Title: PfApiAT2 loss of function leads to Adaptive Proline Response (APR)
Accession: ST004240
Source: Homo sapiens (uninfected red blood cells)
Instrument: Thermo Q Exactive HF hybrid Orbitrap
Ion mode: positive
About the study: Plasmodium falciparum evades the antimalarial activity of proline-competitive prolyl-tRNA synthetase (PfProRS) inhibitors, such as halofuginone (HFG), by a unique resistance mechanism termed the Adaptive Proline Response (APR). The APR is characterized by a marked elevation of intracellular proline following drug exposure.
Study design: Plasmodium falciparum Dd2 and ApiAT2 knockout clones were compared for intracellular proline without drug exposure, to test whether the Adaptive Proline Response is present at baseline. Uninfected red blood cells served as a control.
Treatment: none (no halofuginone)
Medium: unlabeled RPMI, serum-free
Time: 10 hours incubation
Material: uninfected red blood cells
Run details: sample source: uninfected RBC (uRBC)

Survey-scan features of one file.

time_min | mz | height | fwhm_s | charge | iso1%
8.98 | 165.120 | 6.4e5 | 4 | - | -
8.98 | 102.091 | 6.3e5 | 4 | - | -
8.98 | 177.958 | 4.9e5 | 8 | - | -
8.98 | 79.018 | 4.1e5 | 2 | - | -
8.98 | 149.023 | 3.2e5 | 11 | - | -
8.98 | 125.021 | 5.9e5 | 4 | - | -
8.98 | 282.905 | 3.4e5 | 5 | - | -
8.99 | 345.199 | 1.3e6 | 3 | - | -
8.99 | 162.348 | 8.5e5 | 6 | - | -
8.99 | 103.039 | 7.6e5 | 4 | - | -
8.99 | 506.304 | 5.0e5 | 2 | - | -
8.99 | 361.172 | 4.2e5 | 3 | - | -
8.99 | 226.084 | 2.5e5 | 4 | - | -
8.99 | 140.995 | 6.1e5 | 3 | - | -
8.99 | 268.201 | 2.4e5 | 5 | - | -
8.99 | 273.954 | 3.1e5 | 7 | - | -
9.00 | 323.217 | 2.3e6 | 3 | 1 | 17
9.00 | 285.334 | 3.4e5 | 6 | - | -
9.00 | 249.184 | 3.1e5 | 13 | - | -
9.01 | 162.101 | 1.7e6 | 5 | - | -
9.01 | 301.173 | 7.8e5 | 3 | - | -
9.02 | 214.079 | 3.2e5 | 6 | - | -
9.02 | 141.066 | 3.6e5 | 5 | - | -
9.03 | 210.110 | 3.3e5 | 4 | - | -
9.04 | 138.055 | 2.5e6 | 3 | 1 | 9
9.04 | 200.128 | 1.2e6 | 5 | - | -
9.04 | 279.191 | 7.5e5 | 9 | - | -
9.04 | 186.213 | 5.5e5 | 7 | - | -
9.04 | 142.086 | 3.3e5 | 3 | - | -
9.04 | 336.316 | 2.7e5 | 6 | - | -
9.04 | 220.934 | 2.6e5 | 10 | - | -
9.05 | 114.092 | 3.8e5 | 7 | - | -
9.05 | 141.958 | 3.3e5 | 11 | - | -
9.05 | 208.039 | 3.0e5 | 4 | - | -
9.06 | 214.143 | 7.5e5 | 4 | - | -
9.06 | 186.230 | 4.1e5 | 4 | - | -
9.06 | 216.096 | 2.6e5 | 3 | - | -
9.07 | 165.113 | 2.7e5 | 5 | - | -
9.07 | 186.213 | 4.6e5 | 6 | - | -
9.07 | 217.107 | 4.0e5 | 3 | - | -
9.08 | 143.081 | 3.5e5 | 5 | - | -
9.10 | 202.143 | 8.9e5 | 5 | 1 | 16
9.10 | 174.112 | 3.5e5 | 3 | - | -
9.10 | 203.220 | 3.6e5 | 3 | - | -
9.11 | 304.303 | 3.8e5 | 5 | - | -
9.11 | 319.295 | 3.0e5 | 6 | - | -
9.13 | 303.300 | 2.3e6 | 5 | - | -
9.13 | 491.305 | 1.2e6 | 2 | - | -
9.13 | 221.186 | 7.1e5 | 4 | - | -
9.13 | 258.143 | 3.4e5 | 4 | - | -
9.13 | 162.116 | 3.2e5 | 2 | - | -
9.13 | 117.462 | 3.2e5 | 6 | - | -
9.13 | 117.713 | 2.9e5 | 4 | - | -
9.13 | 202.038 | 7.4e5 | 3 | - | -
9.13 | 364.244 | 3.8e5 | 6 | - | -
9.13 | 149.023 | 2.4e5 | 1 | - | -
9.14 | 294.213 | 1.5e6 | 5 | - | -
9.14 | 451.388 | 5.9e5 | 4 | - | -
9.14 | 215.088 | 3.3e5 | 4 | - | -
9.15 | 158.040 | 1.5e6 | 6 | - | -
9.15 | 141.071 | 9.5e5 | 5 | - | -
9.15 | 132.102 | 5.7e5 | 5 | - | -
9.15 | 374.225 | 5.4e5 | 2 | - | -
9.15 | 236.162 | 3.4e5 | 2 | - | -
9.15 | 237.170 | 3.1e5 | 4 | - | -
9.16 | 235.171 | 3.0e5 | 1 | - | -
9.17 | 285.334 | 3.2e5 | 16 | - | -
9.19 | 186.212 | 4.8e5 | 3 | - | -
9.19 | 122.547 | 2.3e5 | 2 | - | -
9.20 | 214.079 | 3.4e5 | 3 | - | -
9.20 | 107.070 | 3.4e5 | 19 | - | -
9.20 | 123.081 | 2.6e5 | 12 | - | -
9.21 | 102.128 | 8.8e5 | 30 | - | -
9.21 | 265.177 | 7.7e5 | 7 | - | -
9.21 | 84.960 | 1.8e6 | 2 | - | -
9.21 | 186.213 | 5.8e5 | 5 | - | -
9.21 | 186.229 | 4.8e5 | 12 | - | -
9.21 | 179.118 | 4.6e5 | 5 | - | -
9.21 | 274.103 | 4.2e5 | 4 | - | -
9.21 | 214.098 | 3.0e5 | 9 | - | -
9.22 | 165.113 | 2.9e5 | 11 | - | -
9.22 | 146.980 | 5.4e5 | 14 | - | -
9.24 | 375.223 | 9.0e5 | 7 | 1 | 19
9.24 | 214.100 | 3.3e5 | 9 | - | -
9.25 | 224.068 | 8.2e5 | 4 | 1 | 15
9.25 | 208.094 | 4.9e5 | 4 | 1 | 10
9.25 | 119.090 | 2.7e6 | 1 | - | -
9.25 | 118.083 | 3.2e5 | 3 | - | -
9.25 | 208.039 | 3.1e5 | 8 | - | -
9.25 | 185.023 | 2.8e5 | 12 | - | -
9.26 | 141.958 | 2.4e6 | 1 | - | -
9.26 | 182.985 | 2.2e6 | 1 | - | -
9.26 | 184.986 | 1.6e6 | 1 | - | -
9.26 | 143.959 | 1.0e6 | 1 | - | -
9.26 | 159.969 | 8.5e5 | 1 | - | -
9.26 | 186.981 | 6.5e5 | 1 | - | -
9.26 | 140.996 | 5.2e5 | 2 | - | -
9.26 | 161.969 | 4.6e5 | 1 | - | -
9.26 | 139.988 | 4.2e5 | 1 | - | -
9.26 | 160.133 | 3.9e5 | 3 | - | -
9.26 | 147.076 | 3.9e5 | 5 | - | -
9.26 | 223.988 | 3.8e5 | 3 | - | -
9.26 | 145.954 | 3.7e5 | 1 | - | -
9.26 | 114.066 | 3.1e5 | 3 | - | -
9.26 | 113.964 | 2.4e5 | 2 | - | -
9.27 | 174.160 | 2.4e5 | 3 | - | -
9.27 | 218.138 | 2.4e5 | 2 | - | -
9.28 | 186.213 | 4.6e5 | 12 | - | -
9.28 | 245.160 | 3.5e5 | 4 | - | -
9.28 | 138.055 | 6.6e5 | 2 | 1 | 14
9.29 | 138.055 | 7.6e5 | 2 | 1 | 12
9.30 | 140.143 | 4.5e5 | 4 | - | -
9.30 | 312.166 | 3.1e5 | 2 | - | -
9.32 | 130.097 | 4.7e5 | 5 | - | -
9.32 | 176.116 | 1.4e6 | 4 | 1 | 8
9.32 | 349.230 | 1.3e6 | 3 | 1 | 15
9.32 | 215.139 | 3.8e5 | 4 | - | -
9.32 | 371.212 | 3.5e5 | 3 | - | -
9.33 | 450.212 | 3.6e5 | 3 | - | -
9.33 | 197.101 | 1.5e6 | 5 | 1 | 8
9.33 | 276.101 | 9.4e5 | 5 | 1 | 10
9.33 | 219.082 | 2.5e5 | 5 | - | -
9.33 | 213.075 | 8.2e5 | 5 | - | -
9.34 | 306.213 | 3.8e5 | 3 | - | -
9.34 | 214.079 | 3.7e5 | 11 | - | -
9.35 | 314.056 | 2.7e5 | 5 | - | -
9.35 | 176.128 | 2.5e5 | 7 | - | -
9.36 | 214.080 | 3.5e5 | 2 | - | -
9.36 | 118.065 | 8.1e5 | 21 | - | -
9.36 | 152.118 | 7.0e5 | 8 | - | -
9.36 | 189.134 | 4.7e5 | 5 | - | -
9.37 | 84.080 | 2.8e5 | 2 | - | -
9.37 | 214.100 | 3.2e5 | 1 | - | -
9.37 | 216.096 | 2.4e5 | 13 | - | -
9.38 | 204.153 | 4.4e5 | 7 | - | -
9.38 | 215.088 | 3.4e5 | 5 | - | -
9.39 | 124.087 | 9.6e5 | 10 | - | -
9.39 | 329.315 | 9.5e5 | 4 | - | -
9.39 | 84.080 | 5.7e5 | 1 | - | -
9.39 | 297.178 | 5.0e5 | 3 | - | -
9.39 | 186.215 | 4.5e5 | 5 | - | -
9.40 | 346.244 | 7.9e5 | 3 | 1 | 20
9.40 | 288.199 | 6.1e5 | 3 | - | -
9.41 | 345.310 | 2.4e5 | 5 | - | -
9.41 | 70.065 | 3.8e5 | 3 | - | -
9.41 | 144.106 | 2.6e6 | 6 | - | -
9.41 | 144.109 | 1.7e6 | 6 | - | -
9.41 | 664.115 | 3.8e5 | 8 | - | -
9.41 | 84.080 | 3.6e5 | 1 | - | -
9.41 | 247.201 | 2.7e5 | 5 | - | -
9.42 | 325.152 | 1.4e6 | 5 | - | -
9.42 | 144.113 | 7.1e5 | 3 | - | -
9.42 | 214.079 | 3.3e5 | 3 | - | -
9.42 | 283.162 | 2.8e5 | 8 | - | -
9.43 | 144.097 | 2.6e6 | 1 | - | -
9.43 | 70.065 | 1.0e6 | 1 | - | -
9.45 | 214.078 | 3.1e5 | 2 | - | -
9.45 | 177.061 | 3.5e5 | 6 | - | -
9.46 | 70.065 | 1.9e6 | 2 | - | -
9.46 | 171.053 | 5.1e5 | 5 | - | -
9.46 | 186.213 | 4.7e5 | 4 | - | -
9.46 | 155.079 | 9.9e5 | 5 | - | -
9.47 | 187.218 | 2.5e5 | 11 | - | -
9.48 | 130.086 | 3.0e5 | 2 | - | -
9.48 | 236.149 | 2.9e5 | 4 | - | -
9.49 | 70.065 | 1.4e6 | 2 | - | -
9.50 | 110.071 | 1.1e6 | 3 | - | -
9.50 | 186.213 | 4.6e5 | 4 | - | -
9.50 | 72.081 | 3.7e5 | 3 | - | -
9.50 | 130.086 | 9.7e5 | 2 | - | -
9.52 | 72.081 | 7.9e5 | 1 | - | -
9.53 | 204.123 | 2.4e6 | 4 | 1 | 9
9.53 | 141.958 | 9.1e5 | 1 | - | -
9.53 | 147.076 | 6.7e5 | 1 | - | -
9.53 | 171.185 | 5.4e5 | 4 | - | -
9.53 | 186.228 | 3.9e5 | 6 | - | -
9.53 | 114.066 | 3.6e5 | 1 | - | -
9.53 | 407.411 | 3.1e5 | 1 | - | -
9.53 | 160.133 | 2.3e5 | 5 | - | -
9.53 | 124.087 | 1.0e6 | 9 | 1 | 8
9.53 | 75.100 | 4.6e5 | 18 | - | -
9.53 | 177.134 | 3.4e5 | 23 | - | -
9.54 | 186.230 | 4.9e5 | 13 | - | -
9.55 | 72.081 | 2.0e6 | 2 | 1 | 5
9.56 | 179.005 | 1.9e6 | 4 | 1 | 5
9.56 | 110.071 | 1.8e6 | 4 | - | -
9.56 | 163.133 | 1.7e6 | 36 | 1 | 11
9.56 | 196.169 | 1.5e6 | 286 | - | -
9.56 | 178.058 | 1.4e6 | 8 | 1 | 7
9.56 | 194.032 | 6.8e5 | 8 | 1 | 8
9.56 | 123.056 | 6.7e5 | 12 | - | -
9.56 | 186.213 | 6.5e5 | 5 | - | -
9.56 | 169.094 | 6.1e5 | 4 | - | -
9.56 | 189.134 | 4.0e5 | 5 | - | -
9.56 | 140.068 | 3.4e5 | 11 | - | -
9.56 | 187.218 | 3.1e5 | 6 | 1 | 16
9.56 | 123.081 | 2.9e5 | 44 | - | -
9.56 | 191.076 | 2.9e5 | 4 | - | -
9.56 | 288.289 | 2.8e5 | 92 | - | -
9.56 | 118.065 | 7.2e5 | 7 | - | -
